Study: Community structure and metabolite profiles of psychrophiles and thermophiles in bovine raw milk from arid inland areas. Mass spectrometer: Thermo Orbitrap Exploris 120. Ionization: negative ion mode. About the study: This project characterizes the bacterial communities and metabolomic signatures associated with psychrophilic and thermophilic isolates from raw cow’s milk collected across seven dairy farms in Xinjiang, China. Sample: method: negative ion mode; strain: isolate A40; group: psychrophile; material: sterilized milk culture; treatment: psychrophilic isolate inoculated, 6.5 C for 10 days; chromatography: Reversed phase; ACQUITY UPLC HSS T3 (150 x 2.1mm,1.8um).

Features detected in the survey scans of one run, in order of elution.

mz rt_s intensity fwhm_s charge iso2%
116.929 435 6.2e7 19 - -
600.469 435 5.7e6 3 1 9
118.927 435 1.9e6 3 - -
528.184 435 3.4e5 23 - -
426.293 435 2.5e5 2 - -
239.061 435 1.8e7 3 - -
223.029 435 6.3e6 3 - -
165.041 435 3.4e6 3 1 9
241.057 435 1.9e6 3 - -
166.041 435 3.2e5 3 - -
634.475 435 3.1e5 2 - -
240.060 436 2.5e6 3 1 -
507.124 436 2.0e6 3 1 31
497.095 436 9.6e5 3 1 67
224.028 436 8.9e5 3 - -
225.026 436 6.4e5 3 - -
149.010 436 3.7e5 3 - -
902.748 436 3.0e5 13 - -
605.481 436 2.6e5 13 - -
588.469 436 1.6e6 5 1 -
674.508 436 9.3e5 2 - -
822.543 436 7.9e5 2 1 -
351.204 437 4.5e6 2 1 6
305.198 437 1.7e6 2 1 7
297.048 437 3.0e5 4 - -
341.175 437 2.9e5 2 - -
562.227 437 2.2e5 33 - -
363.204 437 1.6e7 2 1 6
317.198 437 3.5e6 2 1 6
573.421 437 6.5e5 3 1 -
355.229 437 5.3e5 2 1 -
872.697 437 3.7e5 24 - -
646.476 437 2.2e5 3 - -
655.162 437 1.6e6 6 1 39
353.175 437 1.2e6 2 1 44
401.235 437 2.9e5 2 - -
633.499 437 2.5e5 4 - -
116.924 437 5.0e5 14 - -
618.480 438 2.0e6 3 1 9
313.080 438 2.0e6 6 1 14
425.235 438 3.4e5 3 - -
575.437 438 1.1e6 3 1 -
632.496 438 5.8e5 4 - -
564.346 439 1.7e6 3 1 -
662.508 439 4.3e5 3 1 -
806.550 439 3.9e5 3 1 -
114.935 439 3.5e6 7 - -
587.437 439 3.3e5 2 - -
227.202 439 2.0e6 3 1 -
323.191 439 3.1e5 3 - -
118.927 439 2.1e6 11 - -
559.479 439 1.5e6 3 1 13
658.512 439 5.4e5 7 - -
642.480 439 3.6e5 7 1 -
751.544 439 2.7e5 4 1 -
485.329 439 2.6e5 4 - -
473.369 439 2.5e5 12 - -
673.564 439 2.3e5 3 - -
114.935 440 3.7e6 2 - -
791.501 440 7.3e5 3 1 -
409.228 440 5.1e5 2 1 -
561.422 440 3.0e5 3 - -
633.440 441 4.6e5 6 1 -
439.324 441 2.1e5 4 - -
626.485 441 2.1e5 2 - -
836.559 441 5.5e5 3 1 21
900.733 441 4.6e5 13 - -
659.514 441 2.6e5 6 - -
519.411 442 1.9e6 3 1 -
116.924 442 5.3e5 11 - -
857.675 442 3.7e5 5 - -
377.242 442 2.3e5 3 - -
472.867 442 3.3e5 13 - -
883.605 442 2.3e5 26 1 -
299.260 442 3.6e5 3 - -
114.935 443 3.2e6 2 - -
439.214 443 1.4e6 3 1 -
901.737 443 3.4e5 13 - -
807.630 443 2.7e5 24 - -
817.518 443 6.6e5 3 1 31
646.511 443 4.1e5 3 1 -
114.935 444 3.4e6 3 - -
606.412 444 5.6e5 6 1 -
602.485 444 1.6e6 4 1 8
502.395 444 2.8e5 5 - -
821.566 444 2.1e5 3 - -
655.424 444 4.2e5 2 1 -
644.496 445 1.5e6 3 1 -
820.565 445 3.4e5 3 - -
524.335 445 2.1e5 6 - -
605.409 445 1.4e6 6 - -
660.492 445 3.2e5 3 - -
681.299 445 3.1e5 2 1 -
437.199 447 2.1e5 1 - -
339.234 447 1.1e8 2 1 3
585.494 447 1.2e7 3 1 9
349.206 447 3.1e6 3 1 -
118.927 447 2.5e6 3 - -
575.437 447 2.4e6 3 1 7
699.581 447 1.5e6 3 1 -
461.368 447 1.4e6 3 1 -
463.293 447 8.5e5 3 - -
899.760 447 7.5e5 4 - -
672.527 447 5.9e5 3 - -
527.320 447 4.9e5 2 - -
163.113 447 4.9e5 3 - -
674.399 447 4.0e5 3 - -
508.352 447 3.4e5 3 - -
656.496 447 3.0e5 2 - -
827.163 447 2.6e5 3 - -
554.339 447 2.4e5 2 - -
714.311 447 2.4e5 3 - -
734.365 447 2.3e5 3 1 -
779.215 447 2.2e5 2 - -
551.196 447 2.1e5 3 - -
253.218 448 4.5e7 3 1 1
507.444 448 2.3e6 2 1 -
777.559 448 1.6e6 3 1 27
353.143 448 1.2e6 2 1 -
587.438 448 1.1e6 2 1 -
683.506 448 8.4e5 3 1 -
299.224 448 6.4e5 3 - -
891.645 448 3.3e5 3 - -
969.622 448 3.1e5 2 1 -
966.765 448 3.0e5 3 1 -
709.327 448 2.2e5 3 - -
655.358 448 2.2e5 3 - -
439.106 448 3.2e5 2 - -
